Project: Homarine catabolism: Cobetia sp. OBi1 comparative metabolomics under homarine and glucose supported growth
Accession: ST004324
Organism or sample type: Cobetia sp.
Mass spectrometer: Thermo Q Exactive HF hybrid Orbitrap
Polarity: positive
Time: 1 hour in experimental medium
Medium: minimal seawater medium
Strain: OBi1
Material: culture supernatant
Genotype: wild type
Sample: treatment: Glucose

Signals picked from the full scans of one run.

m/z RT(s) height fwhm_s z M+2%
214.090 5 4.4e7 5 1 4
110.061 5 2.4e7 3 - -
80.050 5 5.7e6 4 - -
231.117 5 4.5e6 5 1 -
158.027 5 3.8e6 4 1 4
228.069 5 2.3e6 3 1 -
212.074 5 1.7e6 3 1 -
61.040 5 1.7e6 4 - -
102.092 5 1.4e6 7 - -
95.050 5 9.8e5 3 - -
230.085 5 8.1e5 3 - -
210.059 5 7.9e5 4 - -
170.027 5 4.3e5 3 - -
124.040 5 3.5e5 5 - -
226.054 5 3.2e5 3 - -
77.039 5 3.0e5 4 - -
84.045 5 2.4e5 3 - -
97.029 5 2.2e5 4 - -
105.045 5 1.9e5 5 - -
74.097 6 1.3e8 3 1 -
113.108 6 3.6e7 3 - -
72.082 6 2.6e7 3 1 -
88.076 6 1.2e7 3 1 -
96.081 6 9.0e6 3 - -
100.113 6 6.5e6 5 1 -
114.092 6 6.0e6 5 1 -
116.107 6 5.1e6 3 - -
98.097 6 5.0e6 3 - -
132.102 6 4.7e6 3 - -
112.076 6 2.8e6 3 - -
70.066 6 2.6e6 5 - -
102.128 6 2.3e6 3 - -
87.092 6 2.2e6 4 - -
60.045 6 1.9e6 5 - -
97.077 6 1.6e6 3 - -
138.055 6 1.5e6 3 - -
94.066 6 1.4e6 4 - -
130.087 6 1.0e6 3 - -
131.118 6 9.9e5 8 1 -
259.148 6 9.5e5 3 1 -
85.077 6 8.8e5 7 - -
140.107 6 8.1e5 3 - -
86.061 6 7.4e5 6 - -
90.092 6 6.5e5 3 - -
144.139 6 5.8e5 3 - -
139.018 6 4.7e5 3 - -
99.092 6 4.5e5 4 - -
117.114 6 4.1e5 4 - -
142.123 6 4.0e5 6 - -
125.108 6 3.7e5 4 - -
86.097 6 3.3e5 3 - -
126.128 6 2.9e5 3 - -
145.097 6 2.1e5 3 - -
172.097 6 1.8e5 3 - -
144.102 6 1.8e5 11 - -
155.118 6 1.7e5 4 - -
122.097 6 1.6e5 4 - -
324.078 7 4.9e5 9 - -
89.108 7 3.9e5 5 - -
164.067 7 3.5e5 4 - -
273.127 7 3.1e5 4 - -
275.143 7 1.8e5 7 - -
93.022 8 5.7e5 18 - -
284.164 9 1.4e6 17 1 5
297.160 9 6.1e5 25 1 -
194.085 9 4.0e5 29 - -
520.356 9 2.9e5 8 1 -
269.035 10 5.7e5 53 - -
339.265 10 4.3e5 17 1 -
144.077 10 2.4e5 87 - -
296.046 11 5.8e6 53 1 -
341.104 11 1.1e6 53 1 -
284.197 11 4.1e5 34 1 -
95.019 11 1.8e5 19 - -
327.207 12 1.6e5 34 - -
309.041 18 8.8e5 84 - -
354.099 20 2.7e5 83 - -
102.092 26 3.8e5 16 - -
94.066 32 7.6e5 49 - -
102.092 36 2.9e5 13 - -
122.082 43 1.9e5 36 - -
89.108 44 2.0e5 22 - -
265.004 46 3.4e5 86 - -
61.040 49 2.1e5 30 - -
112.062 61 2.3e5 6 - -
75.101 66 2.2e5 23 - -
382.131 67 1.8e5 85 - -
89.108 68 1.8e5 34 - -
367.095 70 1.0e6 76 1 -
61.041 75 2.4e5 8 - -
177.055 75 2.3e5 90 - -
124.087 80 5.3e5 96 - -
277.062 82 3.1e5 77 - -
328.101 88 2.6e6 9 1 4
236.165 88 3.6e5 7 1 -
328.191 89 3.8e6 6 1 3
283.133 89 1.7e6 6 1 2
265.123 89 1.6e6 7 1 2
356.223 89 1.7e5 7 1 -
237.128 90 2.0e6 7 1 -
